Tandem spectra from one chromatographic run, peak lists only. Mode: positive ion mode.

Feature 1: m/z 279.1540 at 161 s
strong (> 20 %): 120.047. weak (≤ 20 %): 166.058, 139.056, 136.044, 129.070, 121.050, 110.036, 107.014, 103.017, 98.938, 91.016, 86.057, 84.041, 70.022.

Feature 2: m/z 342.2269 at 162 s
strong (> 20 %): 229.134, 183.124, 86.057, 70.022. weak (≤ 20 %): 230.137, 211.121, 184.127, 156.049, 136.044, 129.070, 120.047, 110.037, 84.041, 84.005.

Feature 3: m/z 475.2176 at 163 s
strong (> 20 %): 229.134, 171.050. weak (≤ 20 %): 230.138, 219.058, 183.124, 155.053, 153.037, 129.070, 127.054, 120.047, 110.036, 104.017, 86.057, 70.022.

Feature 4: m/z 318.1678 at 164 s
strong (> 20 %): 188.046, 170.034, 159.064, 146.030, 144.051, 132.050, 130.033, 120.047, 86.057. weak (≤ 20 %): 160.066, 157.106, 129.071, 110.036, 84.040.

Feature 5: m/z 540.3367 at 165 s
strong (> 20 %): 428.251, 427.248, 330.190, 211.122, 183.124. weak (≤ 20 %): 312.178, 308.183, 233.130, 212.125, 195.089, 184.127, 126.022, 86.057, 70.022.

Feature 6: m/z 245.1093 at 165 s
strong (> 20 %): 154.045, 120.047. weak (≤ 20 %): 245.109, 217.112, 172.086, 155.049, 153.037, 148.046, 137.040, 126.046, 121.051, 103.018, 98.023, 70.022.

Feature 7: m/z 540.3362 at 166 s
strong (> 20 %): 428.251, 427.248, 330.190, 211.122, 183.124. weak (≤ 20 %): 308.183, 233.130, 212.125, 195.089, 184.128, 126.022, 98.023, 86.057, 70.022.

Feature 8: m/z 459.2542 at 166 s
strong (> 20 %): 360.181, 264.125, 263.122, 169.107, 70.022. weak (≤ 20 %): 361.184, 197.105, 195.089, 170.110, 166.059, 126.022, 120.047, 98.023, 72.038.

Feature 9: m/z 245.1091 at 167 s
strong (> 20 %): 188.046, 159.063, 154.045, 146.030, 132.049, 130.033, 120.047. weak (≤ 20 %): 172.086, 170.033, 153.037, 144.051, 142.035, 118.031, 70.022.

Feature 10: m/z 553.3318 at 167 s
strong (> 20 %): 229.134, 212.081. weak (≤ 20 %): 553.332, 440.244, 343.186, 326.161, 325.174, 309.132, 230.138, 211.122, 195.053, 184.083, 183.124, 70.022.

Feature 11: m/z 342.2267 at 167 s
strong (> 20 %): 229.134, 183.124, 86.057, 70.022. weak (≤ 20 %): 301.071, 230.138, 211.121, 183.088, 132.071, 129.071, 120.047, 110.036, 84.041, 84.005.

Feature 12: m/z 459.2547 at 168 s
strong (> 20 %): 360.181, 264.125, 263.122, 169.107, 70.022. weak (≤ 20 %): 361.184, 197.105, 195.089, 170.110, 166.059, 126.022, 120.047, 98.023, 72.038.

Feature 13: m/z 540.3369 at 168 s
strong (> 20 %): 428.251, 427.248, 330.190, 211.122, 183.124. weak (≤ 20 %): 312.179, 308.183, 233.130, 212.126, 195.089, 184.127, 126.023, 86.057, 70.022.

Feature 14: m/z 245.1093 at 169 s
strong (> 20 %): 188.045, 170.033, 159.064, 154.045, 146.030, 144.051, 142.035, 132.049, 130.033, 120.048, 118.031. weak (≤ 20 %): 172.085, 115.019, 98.022.

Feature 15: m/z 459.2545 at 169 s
strong (> 20 %): 360.181, 264.125, 263.122, 169.107, 70.022. weak (≤ 20 %): 361.184, 197.105, 195.089, 170.110, 167.091, 126.022, 120.047, 98.023, 72.038.

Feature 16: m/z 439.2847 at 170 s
strong (> 20 %): 326.194, 229.134, 183.124. weak (≤ 20 %): 327.198, 230.138, 211.122, 195.089, 184.128, 167.091, 126.022, 120.047, 98.023, 86.057, 70.022.

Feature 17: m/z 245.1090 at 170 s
strong (> 20 %): 154.045, 120.047, 98.023. weak (≤ 20 %): 245.110, 217.112, 172.086, 159.063, 155.048, 153.037, 137.040, 126.046, 121.050, 103.018, 70.022.

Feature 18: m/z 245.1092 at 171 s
strong (> 20 %): 154.045, 120.047, 98.023. weak (≤ 20 %): 245.109, 217.112, 172.086, 155.048, 153.037, 137.040, 126.046, 121.051, 111.992, 103.018, 70.022.

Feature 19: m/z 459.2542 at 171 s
strong (> 20 %): 360.181, 264.125, 263.122, 169.107, 70.022. weak (≤ 20 %): 361.185, 197.105, 195.089, 170.110, 166.059, 126.022, 120.047, 98.023, 72.038.

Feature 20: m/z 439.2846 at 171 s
strong (> 20 %): 326.194, 229.134, 183.124. weak (≤ 20 %): 327.198, 230.138, 211.122, 195.089, 184.127, 167.091, 126.022, 120.047, 98.023, 86.057, 70.022.

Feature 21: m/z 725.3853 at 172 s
strong (> 20 %): 497.267, 286.160, 245.110, 212.081, 211.122, 183.124. weak (≤ 20 %): 498.270, 422.232, 400.211, 394.236, 309.142, 287.163, 201.101, 184.083.

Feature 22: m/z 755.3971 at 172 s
strong (> 20 %): 440.244, 229.134, 212.081. weak (≤ 20 %): 527.242, 441.247, 343.186, 316.137, 309.137, 230.138, 213.084, 184.083, 167.055, 86.057, 70.023.

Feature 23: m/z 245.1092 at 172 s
strong (> 20 %): 154.045, 120.047, 98.023. weak (≤ 20 %): 245.109, 217.112, 172.086, 155.048, 153.037, 137.040, 126.046, 121.051, 103.018, 86.057, 70.022.

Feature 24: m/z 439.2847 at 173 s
strong (> 20 %): 326.194, 229.134. weak (≤ 20 %): 327.197, 230.137, 211.122, 195.089, 184.127, 183.124, 129.070, 126.022, 120.047, 98.023, 86.057, 70.022.

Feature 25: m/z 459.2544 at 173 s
strong (> 20 %): 360.181, 264.125, 263.122, 169.106, 70.022. weak (≤ 20 %): 361.183, 197.105, 195.088, 170.110, 155.052, 126.022, 120.047, 98.023, 86.057.

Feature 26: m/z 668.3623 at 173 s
strong (> 20 %): 440.243, 229.134, 212.081. weak (≤ 20 %): 441.246, 343.186, 326.158, 309.133, 230.137, 213.084, 201.100, 195.053, 184.083, 167.054, 70.022.

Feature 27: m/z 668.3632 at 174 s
strong (> 20 %): 440.243, 229.135, 212.081. weak (≤ 20 %): 441.247, 343.186, 326.159, 309.133, 230.138, 213.084, 201.100, 195.053, 184.083, 167.055, 70.022.

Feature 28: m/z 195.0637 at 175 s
strong (> 20 %): 195.063, 138.035, 110.036. weak (≤ 20 %): 154.044, 150.084, 149.077, 139.037, 135.062, 124.078, 123.010, 111.019, 109.004, 83.020, 69.001.

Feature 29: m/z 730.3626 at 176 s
strong (> 20 %): 730.362, 244.147, 217.112. weak (≤ 20 %): 489.285, 488.282, 459.202, 391.226, 340.121, 245.150, 245.110, 226.135, 147.083, 129.070, 70.022.

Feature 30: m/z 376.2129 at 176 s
strong (> 20 %): 263.122, 229.134, 183.124, 120.047, 70.022. weak (≤ 20 %): 264.124, 230.136, 217.112, 188.047, 129.070, 121.051, 110.036, 86.057, 84.041.

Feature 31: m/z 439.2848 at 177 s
strong (> 20 %): 229.134, 211.122, 183.124, 70.022. weak (≤ 20 %): 327.198, 326.194, 324.215, 230.137, 212.125, 184.127, 126.022, 116.037, 98.023, 86.057.

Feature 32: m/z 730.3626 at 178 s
strong (> 20 %): 730.362, 244.147, 217.112. weak (≤ 20 %): 488.282, 459.201, 391.226, 340.121, 245.150, 245.111, 226.135, 147.083, 129.070, 120.047, 70.022.

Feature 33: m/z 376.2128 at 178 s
strong (> 20 %): 229.134, 120.047, 70.022. weak (≤ 20 %): 263.122, 245.109, 230.137, 217.113, 183.124, 129.070, 121.050, 110.036, 103.018, 86.057, 84.041.

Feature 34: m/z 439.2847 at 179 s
strong (> 20 %): 229.134, 211.122, 183.124, 116.037, 70.022. weak (≤ 20 %): 326.195, 324.215, 230.137, 212.125, 184.127, 126.022, 120.048, 98.023, 86.057.

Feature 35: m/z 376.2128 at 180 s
strong (> 20 %): 229.135, 120.047, 86.057, 70.022. weak (≤ 20 %): 263.120, 230.136, 217.111, 183.124, 170.034, 136.044, 129.070, 121.051, 110.036, 84.041.

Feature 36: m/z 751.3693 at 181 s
strong (> 20 %): 751.369, 490.233, 489.230, 461.234, 360.181, 326.158, 263.122, 261.106, 233.109, 197.105, 169.107, 166.059. weak (≤ 20 %): 209.070, 136.045.

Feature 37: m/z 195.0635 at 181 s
strong (> 20 %): 195.064, 138.035, 110.036. weak (≤ 20 %): 154.045, 150.939, 139.038, 132.927, 124.078, 123.010, 109.004, 83.020, 81.003, 70.022, 69.001.

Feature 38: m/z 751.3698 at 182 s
strong (> 20 %): 751.369, 490.233, 489.230, 461.234, 360.181, 326.159, 263.122, 261.106, 233.109, 197.105, 169.107, 166.059, 136.045. weak (≤ 20 %): 209.070.

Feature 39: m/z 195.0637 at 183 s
strong (> 20 %): 195.064, 138.035, 110.036. weak (≤ 20 %): 154.046, 139.040, 132.926, 123.010, 111.021, 109.004, 98.024, 83.020, 81.005, 70.021, 69.002.

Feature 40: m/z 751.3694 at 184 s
strong (> 20 %): 751.368, 490.233, 489.230, 360.181, 326.158, 263.122, 261.106, 233.109, 197.105, 169.107, 166.059, 136.045. weak (≤ 20 %): 461.234, 209.070.

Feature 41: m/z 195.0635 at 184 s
strong (> 20 %): 195.064, 138.035, 110.036. weak (≤ 20 %): 154.045, 139.038, 136.045, 123.010, 111.019, 109.005, 108.022, 105.008, 97.001, 83.020, 70.022.

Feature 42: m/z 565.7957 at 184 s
strong (> 20 %): 457.242, 326.194, 251.085, 244.147, 243.115, 229.134, 217.111, 215.117, 211.122, 183.124, 136.044, 129.070, 120.047, 86.057.

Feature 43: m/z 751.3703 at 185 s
strong (> 20 %): 751.369, 490.232, 489.230, 461.236, 360.181, 326.158, 263.122, 261.106, 233.109, 209.070, 197.105, 169.107, 166.059, 136.045.

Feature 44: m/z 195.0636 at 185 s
strong (> 20 %): 195.063, 138.035, 110.036. weak (≤ 20 %): 154.044, 150.062, 139.036, 135.061, 132.928, 124.080, 123.010, 109.004, 105.013, 83.020, 69.003.

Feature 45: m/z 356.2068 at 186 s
strong (> 20 %): 197.105, 132.069, 129.070, 86.057, 84.004. weak (≤ 20 %): 198.107, 195.126, 152.078, 141.035, 129.034, 120.047, 110.036, 84.041, 70.022.

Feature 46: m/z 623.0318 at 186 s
strong (> 20 %): 623.031, 558.015, 540.003, 477.984, 475.989, 393.962. weak (≤ 20 %): 455.981, 415.964, 413.969, 331.941, 263.121, 183.124, 155.053, 136.044.

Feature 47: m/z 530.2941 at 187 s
strong (> 20 %): 229.134, 155.053, 127.054. weak (≤ 20 %): 376.213, 302.135, 284.124, 274.138, 230.137, 217.112, 183.124, 156.056, 128.057, 120.047, 70.022.

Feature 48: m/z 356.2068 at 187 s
strong (> 20 %): 197.105, 132.070, 129.071, 86.057, 84.004. weak (≤ 20 %): 199.064, 198.107, 141.036, 136.045, 129.034, 120.048, 110.036, 84.041, 70.023.

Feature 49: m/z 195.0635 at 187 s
strong (> 20 %): 195.064, 138.035, 110.036. weak (≤ 20 %): 154.045, 150.941, 150.085, 139.037, 136.021, 132.925, 123.010, 111.022, 109.004, 105.010, 83.020.

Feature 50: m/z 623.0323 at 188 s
strong (> 20 %): 623.031, 558.014, 540.004, 477.984, 393.962. weak (≤ 20 %): 475.989, 455.982, 415.965, 413.968, 331.943, 263.122, 155.053, 136.045, 120.047.

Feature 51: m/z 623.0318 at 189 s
strong (> 20 %): 623.032, 558.014, 540.004, 477.984, 475.989, 455.982, 393.963. weak (≤ 20 %): 541.005, 415.965, 413.971, 331.943, 155.053, 136.045, 120.047.

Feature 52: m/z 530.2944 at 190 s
strong (> 20 %): 229.134, 155.053, 127.054. weak (≤ 20 %): 376.212, 302.135, 284.124, 274.139, 230.138, 217.112, 183.124, 156.055, 128.057, 120.047, 70.022.

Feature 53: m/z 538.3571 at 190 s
strong (> 20 %): 229.135, 211.122, 183.124, 120.047, 70.022. weak (≤ 20 %): 310.198, 230.138, 215.117, 212.124, 197.105, 169.107, 136.045, 129.070, 86.057.

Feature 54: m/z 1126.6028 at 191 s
strong (> 20 %): 1126.601, 608.377, 365.208. weak (≤ 20 %): 673.299, 609.379, 519.222, 454.297, 399.194, 372.146, 366.211, 338.216, 337.212, 244.147, 183.124.

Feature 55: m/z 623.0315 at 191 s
strong (> 20 %): 623.031, 558.016, 540.003, 477.984, 475.989, 455.982, 393.962. weak (≤ 20 %): 541.006, 415.965, 413.968, 351.949, 331.942, 289.928, 120.047.

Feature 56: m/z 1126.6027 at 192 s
strong (> 20 %): 1126.601, 608.376, 365.209, 337.212. weak (≤ 20 %): 673.299, 609.377, 609.344, 519.222, 454.297, 372.145, 366.211, 338.215, 244.147, 183.124.

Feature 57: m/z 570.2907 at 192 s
strong (> 20 %): 361.184, 360.181, 264.125, 263.122. weak (≤ 20 %): 473.270, 217.112, 183.124, 183.088, 169.107, 129.070, 126.022, 120.048, 86.057, 70.022.

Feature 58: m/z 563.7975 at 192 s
strong (> 20 %): 365.208, 337.212, 247.088, 245.110, 244.146, 229.134, 217.112, 183.124, 155.053, 136.044, 129.070, 120.047, 86.057, 70.022.

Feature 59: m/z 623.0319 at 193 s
strong (> 20 %): 623.032, 558.015, 540.004, 477.984, 475.989. weak (≤ 20 %): 541.006, 455.982, 415.964, 413.969, 393.963, 351.951, 331.942, 289.928, 120.047.

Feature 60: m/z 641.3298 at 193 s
strong (> 20 %): 330.204, 286.160, 211.122, 183.124, 120.047. weak (≤ 20 %): 538.300, 433.238, 425.211, 245.110, 217.112, 184.127, 181.072, 86.057, 70.022.

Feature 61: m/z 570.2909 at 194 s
strong (> 20 %): 473.271, 376.213, 361.185, 360.181, 263.122, 217.112, 197.105, 169.107, 120.047, 70.022. weak (≤ 20 %): 474.274, 279.155, 264.125, 245.110.

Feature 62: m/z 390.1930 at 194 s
strong (> 20 %): 231.092, 120.047. weak (≤ 20 %): 232.096, 197.104, 186.066, 166.059, 136.045, 132.070, 129.070, 121.050, 110.036, 86.057, 84.041, 84.004.

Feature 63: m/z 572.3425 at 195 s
strong (> 20 %): 474.274, 473.271, 376.214, 361.185, 360.182, 279.155, 263.122, 245.110, 217.112, 197.105, 169.107, 126.022, 120.047, 70.022.

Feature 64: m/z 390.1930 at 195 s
strong (> 20 %): 120.047, 86.057. weak (≤ 20 %): 231.094, 186.067, 166.059, 136.044, 132.071, 130.032, 129.070, 121.050, 110.036, 84.040, 84.004, 70.023.

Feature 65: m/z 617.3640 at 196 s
strong (> 20 %): 558.013, 540.004, 486.267, 477.984, 339.191, 136.045, 129.070, 120.047. weak (≤ 20 %): 617.363, 475.989, 455.982, 393.962, 217.112, 211.087.

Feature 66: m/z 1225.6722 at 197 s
strong (> 20 %): 1225.671, 608.377, 365.208. weak (≤ 20 %): 852.504, 618.293, 609.378, 471.220, 454.297, 399.195, 366.210, 338.215, 337.212, 244.148, 217.113.

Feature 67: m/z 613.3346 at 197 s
strong (> 20 %): 609.378, 608.376, 486.267, 365.208, 339.191, 337.212, 245.111, 244.146, 217.112, 183.124, 136.045, 129.070, 120.047, 70.022.

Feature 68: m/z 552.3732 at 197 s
strong (> 20 %): 439.285, 326.195, 229.134, 211.123, 183.124, 70.022. weak (≤ 20 %): 440.288, 342.226, 327.198, 230.138, 197.105, 129.070, 120.048, 86.057.

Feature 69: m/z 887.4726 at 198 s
strong (> 20 %): 887.471, 480.277, 365.208, 337.212. weak (≤ 20 %): 772.406, 627.351, 481.279, 366.213, 338.216, 261.106, 252.116, 233.109, 211.122, 183.125.

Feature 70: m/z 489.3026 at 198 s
strong (> 20 %): 342.227, 245.108, 217.113, 211.122, 183.124, 120.047, 116.037, 86.057, 70.022. weak (≤ 20 %): 245.167, 231.093, 184.128, 159.064, 129.070.

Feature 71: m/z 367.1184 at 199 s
strong (> 20 %): 163.012, 135.013. weak (≤ 20 %): 188.046, 164.015, 146.031, 144.998, 136.045, 136.016, 120.047, 116.999, 110.036, 88.999, 86.057, 84.041.

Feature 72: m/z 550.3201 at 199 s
strong (> 20 %): 229.134, 211.122, 183.124. weak (≤ 20 %): 439.285, 342.227, 326.195, 324.215, 306.203, 230.137, 212.125, 184.128, 120.047, 86.057, 70.022.

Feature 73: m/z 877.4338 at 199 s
strong (> 20 %): 877.431, 488.282, 244.146, 244.111, 229.134, 217.113, 120.047. weak (≤ 20 %): 427.255, 245.152, 245.111, 226.135, 211.122, 163.010, 129.070.

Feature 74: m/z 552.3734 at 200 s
strong (> 20 %): 229.134, 211.122, 183.124. weak (≤ 20 %): 552.373, 439.285, 342.227, 324.215, 306.203, 230.138, 212.125, 184.127, 126.023, 86.057, 70.022.

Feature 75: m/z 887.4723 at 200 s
strong (> 20 %): 887.470, 480.277, 365.208, 337.211. weak (≤ 20 %): 772.407, 627.349, 481.279, 366.211, 338.214, 261.106, 252.116, 233.109, 211.123, 183.124.

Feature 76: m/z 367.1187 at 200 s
strong (> 20 %): 163.011, 144.998, 135.013. weak (≤ 20 %): 188.046, 164.014, 159.063, 146.031, 136.017, 129.070, 120.047, 116.999, 110.036, 84.041, 70.022.

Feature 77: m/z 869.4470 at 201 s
strong (> 20 %): 588.301, 344.170, 229.134, 227.082, 217.112, 211.123, 183.124. weak (≤ 20 %): 379.190, 365.208, 360.179, 337.211, 245.111, 244.111, 129.071.

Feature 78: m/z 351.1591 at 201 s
strong (> 20 %): 188.046, 186.067, 176.081, 156.052, 146.030, 144.051, 132.049, 130.033, 120.048. weak (≤ 20 %): 174.065, 158.065, 131.036, 129.071, 110.035.

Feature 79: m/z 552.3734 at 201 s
strong (> 20 %): 229.134, 211.122, 183.124. weak (≤ 20 %): 552.373, 439.285, 342.227, 324.215, 306.203, 230.137, 212.126, 184.127, 126.022, 86.057, 70.022.

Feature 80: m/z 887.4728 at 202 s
strong (> 20 %): 887.472, 480.277, 365.208, 337.211. weak (≤ 20 %): 772.403, 627.350, 481.281, 383.219, 261.107, 233.109, 229.134, 211.122, 183.124, 155.053.

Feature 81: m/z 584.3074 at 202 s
strong (> 20 %): 473.270, 245.109, 229.134, 217.113, 211.122, 183.124, 120.047, 70.022. weak (≤ 20 %): 376.213, 342.227, 230.137, 129.070, 110.036, 86.057.

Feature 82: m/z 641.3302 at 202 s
strong (> 20 %): 229.134, 183.125, 70.022. weak (≤ 20 %): 298.160, 266.096, 230.138, 217.112, 211.122, 201.099, 155.053, 129.069, 120.047, 110.036, 86.057.

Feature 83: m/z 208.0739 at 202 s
strong (> 20 %): 165.112, 149.077, 123.055, 122.050, 94.027. weak (≤ 20 %): 177.113, 166.115, 164.102, 162.066, 150.085, 138.097, 134.064, 98.022, 70.021.

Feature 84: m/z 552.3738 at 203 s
strong (> 20 %): 229.134, 211.122, 183.124. weak (≤ 20 %): 552.374, 439.284, 342.227, 324.215, 306.204, 230.138, 212.125, 184.128, 126.022, 86.057, 70.022.

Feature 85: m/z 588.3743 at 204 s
strong (> 20 %): 358.202, 342.227, 245.110, 217.112, 211.122, 183.124, 120.047, 86.057, 70.022. weak (≤ 20 %): 588.375, 471.293, 246.113, 231.151, 229.135.

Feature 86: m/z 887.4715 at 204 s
strong (> 20 %): 887.471, 772.406, 627.351, 481.282, 480.278, 383.221, 365.208, 337.212, 261.107, 247.099, 229.135, 183.124, 129.070, 120.047.

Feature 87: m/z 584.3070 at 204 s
strong (> 20 %): 358.201, 245.110, 229.135, 217.111, 211.122, 183.124, 120.047, 86.057, 70.022. weak (≤ 20 %): 471.292, 342.228, 324.215, 129.070, 110.037.

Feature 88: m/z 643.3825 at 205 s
strong (> 20 %): 342.227, 284.124, 211.122, 183.124, 155.053, 127.054. weak (≤ 20 %): 343.230, 302.136, 245.167, 229.135, 217.112, 184.127, 120.048, 70.022.

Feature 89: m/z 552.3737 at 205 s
strong (> 20 %): 229.134, 211.122, 183.125. weak (≤ 20 %): 552.373, 324.213, 263.123, 230.138, 212.125, 184.127, 136.046, 129.070, 120.047, 86.057, 70.022.

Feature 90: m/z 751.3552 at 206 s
strong (> 20 %): 751.354. weak (≤ 20 %): 748.427, 326.194, 247.098, 244.112, 229.135, 211.122, 197.103, 183.125, 136.044, 129.070, 120.047, 110.036, 86.057.

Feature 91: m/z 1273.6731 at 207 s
strong (> 20 %): 1273.672, 608.375, 365.208. weak (≤ 20 %): 853.503, 852.507, 666.297, 609.379, 519.223, 454.298, 399.194, 337.213, 244.145, 217.111, 183.125.

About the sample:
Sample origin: Paenibacillus
MS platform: impact HD
Medium: Nutrient Broth
Time: 96 h
Material: bacterial culture extract
Treatment: coffee extract
Project: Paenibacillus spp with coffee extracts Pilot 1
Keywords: Paenibacillus, Coffee
Accession: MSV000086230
